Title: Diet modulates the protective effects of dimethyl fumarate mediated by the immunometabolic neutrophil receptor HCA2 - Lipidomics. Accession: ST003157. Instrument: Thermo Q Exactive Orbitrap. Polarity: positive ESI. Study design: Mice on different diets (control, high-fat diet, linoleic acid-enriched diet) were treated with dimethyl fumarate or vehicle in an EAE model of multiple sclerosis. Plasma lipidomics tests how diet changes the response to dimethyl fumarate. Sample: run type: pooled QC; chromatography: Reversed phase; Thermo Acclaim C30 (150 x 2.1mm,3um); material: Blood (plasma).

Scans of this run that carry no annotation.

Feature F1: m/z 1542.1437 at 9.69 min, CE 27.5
strong	184.0740
weak	125.0002

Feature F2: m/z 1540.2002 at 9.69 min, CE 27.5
strong	184.0740
medium	185.0775
weak	125.0001 186.0788

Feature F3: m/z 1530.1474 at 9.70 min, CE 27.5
strong	184.0739
medium	185.0769
weak	125.0000

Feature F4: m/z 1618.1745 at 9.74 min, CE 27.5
strong	184.0740
weak	125.0002 185.0776

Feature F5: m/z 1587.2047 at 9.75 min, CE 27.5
strong	184.0739
weak	124.9999 753.6190 834.6077

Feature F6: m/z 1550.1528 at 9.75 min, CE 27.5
strong	184.0739
medium	185.0775
weak	125.0001

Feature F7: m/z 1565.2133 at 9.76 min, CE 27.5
strong	184.0739
medium	185.0775
weak	125.0000 146.9824 186.0781 198.0899 624.5042

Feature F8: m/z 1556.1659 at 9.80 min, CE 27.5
strong	184.0739
weak	125.0000 772.5840

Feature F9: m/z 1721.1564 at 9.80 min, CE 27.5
strong	184.0739
medium	124.9995 146.9818 649.5208 650.5191 773.5142 1205.3602
weak	119.4210 172.1945 355.7870 651.5312 674.2678 681.3402

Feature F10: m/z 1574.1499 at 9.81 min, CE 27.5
strong	184.0739
medium	146.9819
weak	124.9999 163.3292 181.1595 185.0775 192.0379 198.0883 218.4672 225.1404 258.1686 261.7996 274.5130 298.2469 341.4951 355.7607 623.5053

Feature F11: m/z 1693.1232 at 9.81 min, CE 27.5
strong	146.9823 184.0736 623.5029 747.4972 806.5759
medium	160.8720 246.1994 281.6520 296.8274 319.7568 337.2090 453.8453 458.1531 527.8987 550.7411 591.8463 601.5154 602.9626
weak	118.9669

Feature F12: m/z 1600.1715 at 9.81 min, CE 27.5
strong	184.0738
medium	146.9817 198.0896 623.5064 650.5178
weak	118.6252 166.5667 241.7976 470.2262 673.5123 766.5788 1231.1428

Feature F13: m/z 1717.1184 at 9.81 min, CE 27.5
strong	146.9818 184.0738 414.2037 459.0773 505.8353 587.9315 623.5072 624.5092 631.6141 646.5582 647.5046 770.5408 771.4982
medium	130.5828 173.0257 233.1114 266.8133

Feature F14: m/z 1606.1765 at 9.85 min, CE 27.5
strong	184.0739
weak	146.9820 185.0768 601.5212 623.5118 810.5992

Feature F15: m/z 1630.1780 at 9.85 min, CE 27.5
strong	184.0740
medium	146.9817 623.5026 650.5273
weak	124.9997 198.0890 219.4668 361.5320 379.1570 420.9045 635.5099 636.5061 649.5178 651.5337 1056.6267 1062.1208 1290.4086 1422.3837 1478.2506

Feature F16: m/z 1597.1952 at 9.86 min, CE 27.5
strong	184.0739
medium	146.9819 185.0776
weak	186.0791 198.0893 240.1318 266.0230 280.7744 284.8509 305.9128 465.2568 486.5106 623.5015 635.5090 649.5262 768.0474 771.2194 1183.9506

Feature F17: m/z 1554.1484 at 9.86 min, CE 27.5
strong	184.0739
weak	110.4056 146.9815 159.2047 231.2793 275.9159 281.7564 892.4910 1047.7856 1162.5394

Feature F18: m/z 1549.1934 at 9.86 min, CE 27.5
strong	184.0740
weak	140.5446 141.6711 146.4285 146.9814 162.3103 180.4081 211.7324 272.6288 283.8474 326.5463 423.1341 472.3418 645.0912 769.9831 964.2397 1055.5400

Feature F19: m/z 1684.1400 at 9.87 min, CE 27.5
strong	184.0738
medium	146.9820 180.2269 231.8255 240.2766 306.2581 314.1934 316.3431 330.1212 401.9997 452.3203 623.5052 646.5559 783.9348 909.9806 1152.0289
weak	118.3075 180.3466

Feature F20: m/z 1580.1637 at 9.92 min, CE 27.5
strong	184.0739
weak	125.0001 146.9822 784.5958 796.5856

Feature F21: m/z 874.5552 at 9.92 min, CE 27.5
strong	86.0967 146.9822 623.5038 747.4938 806.5693
medium	91.9489 91.9552 313.2738 601.5212 623.4072
weak	64.0918 74.9657 85.1024 441.3449 593.2939

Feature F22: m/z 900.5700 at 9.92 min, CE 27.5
strong	86.0967 91.9510 146.9822 649.5182 773.5170 832.5817
medium	78.9134 117.8750 136.1552 240.9736 348.7869 420.0554 627.5334 667.5614

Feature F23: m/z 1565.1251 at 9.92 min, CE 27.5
strong	146.9816 184.0741
medium	185.0768 198.0903 211.0573 334.3887 597.4896 598.4929 623.5034 624.5063 655.3046 747.4858 879.3501
weak	108.7006

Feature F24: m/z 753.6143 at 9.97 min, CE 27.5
strong	184.0741
weak	86.0967

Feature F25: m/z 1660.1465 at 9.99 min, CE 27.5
strong	184.0739
medium	123.6476 129.5612 146.9816 208.8381 220.2517 263.5146 428.7625 772.5077 816.4591

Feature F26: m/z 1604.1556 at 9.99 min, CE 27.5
strong	146.9820 184.0742 912.7092
medium	141.0720 143.5334 175.2596 271.1527 446.4907 608.7117 623.5114 649.5230 769.8392 907.5679

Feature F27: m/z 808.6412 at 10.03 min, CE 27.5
strong	184.0741
weak	86.0967

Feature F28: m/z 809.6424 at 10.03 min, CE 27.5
strong	184.0741
medium	185.0775
weak	86.0967

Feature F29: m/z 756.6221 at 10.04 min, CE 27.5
strong	184.0740
medium	86.0967 146.9824 185.0778 186.0788
weak	91.9486 91.9548 551.5002 573.4791

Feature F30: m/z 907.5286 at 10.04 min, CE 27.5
strong	91.9525 286.9910 907.5228
medium	235.1026 305.0012 447.1295

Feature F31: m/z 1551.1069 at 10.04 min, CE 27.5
strong	184.0742
medium	134.4192 152.6184 166.2517 179.7852 211.7368 216.8553 389.8126 602.5311 991.2663 998.8921 1093.5785 1185.6758 1490.2917
weak	121.4088

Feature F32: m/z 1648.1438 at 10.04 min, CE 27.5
strong	146.9824 184.0734
medium	114.1062 118.6829 128.5832 160.6239 211.0145 224.8298 237.4159 261.1269 265.1698 291.2994 445.5804 612.3751 765.2135 770.0076

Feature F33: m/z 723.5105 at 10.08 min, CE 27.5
strong	495.2678 551.3306 607.3932
medium	55.0291 439.2047 663.4559
weak	57.0700 60.0561 383.1412

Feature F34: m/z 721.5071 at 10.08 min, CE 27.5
strong	59.0609
medium	184.0741

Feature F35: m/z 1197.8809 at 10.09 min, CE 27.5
strong	685.4378
medium	91.9523 146.9824
weak	223.9658 535.4352

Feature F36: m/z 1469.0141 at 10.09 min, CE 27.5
strong	146.9820 623.5051 747.4965 806.5649
medium	184.0745 197.8436 205.8539 227.1934 326.9792 384.1522 439.1122 601.5176 621.4846

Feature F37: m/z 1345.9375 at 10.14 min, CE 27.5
strong	146.9822 399.2579 495.2659 496.2718 497.2731 551.3290 552.3345 553.3349 554.3425 607.3927 608.4000 609.3971 664.4574 665.4579 749.1315 781.5049

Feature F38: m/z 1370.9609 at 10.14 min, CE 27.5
strong	495.2682 551.3315 607.3944 663.4553
medium	439.2023 460.3339 607.3073 664.7910

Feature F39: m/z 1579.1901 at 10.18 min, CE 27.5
strong	184.0740
medium	146.9824 185.0776 623.5046
weak	125.0003 198.0900 611.4999 612.5078 624.5051 735.5031 747.5016 794.5900 795.5905 806.5732

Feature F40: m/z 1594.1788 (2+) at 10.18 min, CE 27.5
strong	611.5010 623.5040 757.5208 784.5920 806.5696 810.6060
medium	268.8084 314.6139 496.2302 624.5141 625.5089 649.5234 710.1919 731.5049 747.5029 790.5704 794.5712 795.5725 807.5667 816.5912 832.5991 1206.4200 1843.5156 2292.4512
